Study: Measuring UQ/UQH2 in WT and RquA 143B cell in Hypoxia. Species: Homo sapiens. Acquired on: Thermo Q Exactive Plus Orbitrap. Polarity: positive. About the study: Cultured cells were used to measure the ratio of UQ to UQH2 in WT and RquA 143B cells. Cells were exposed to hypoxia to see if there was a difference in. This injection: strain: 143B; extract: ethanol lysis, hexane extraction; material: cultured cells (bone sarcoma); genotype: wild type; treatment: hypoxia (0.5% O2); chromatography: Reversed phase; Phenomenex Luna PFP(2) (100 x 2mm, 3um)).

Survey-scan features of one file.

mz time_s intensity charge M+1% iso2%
776.631 452 4.4e4 - - -
734.799 452 3.7e4 - - -
776.654 453 4.4e4 - - -
617.644 453 4.3e4 - - -
815.611 454 4.1e4 - - -
722.513 455 3.5e4 - - -
776.632 457 4.0e4 - - -
617.645 457 3.7e4 - - -
734.805 458 4.5e4 - - -
910.259 458 1.1e5 1 47 20
638.621 459 4.3e4 - - -
776.656 459 4.7e4 - - -
909.790 460 8.3e4 1 62 -
925.758 461 6.2e4 - - -
617.645 461 4.6e4 - - -
629.625 461 4.9e4 - - -
822.647 462 6.1e4 - - -
638.624 462 5.3e4 1 54 -
776.655 462 4.8e4 - - -
926.764 462 4.1e4 - - -
850.536 462 3.7e4 - - -
722.511 462 3.9e4 - - -
606.555 462 3.8e4 - - -
776.654 464 4.6e4 - - -
900.750 465 6.1e4 - - -
878.831 465 6.0e4 - - -
883.773 465 1.2e5 - - -
884.774 466 7.1e4 - - -
815.629 467 6.0e4 - - -
628.628 467 1.6e5 - - -
899.746 468 9.6e4 - - -
822.644 468 5.6e4 - - -
804.561 468 4.2e4 - - -
776.632 468 4.5e4 - - -
618.625 468 4.4e4 - - -
718.817 468 4.3e4 - - -
629.629 469 5.7e4 - - -
791.532 470 4.0e4 - - -
815.612 472 4.3e4 - - -
732.829 472 9.3e4 1 59 -
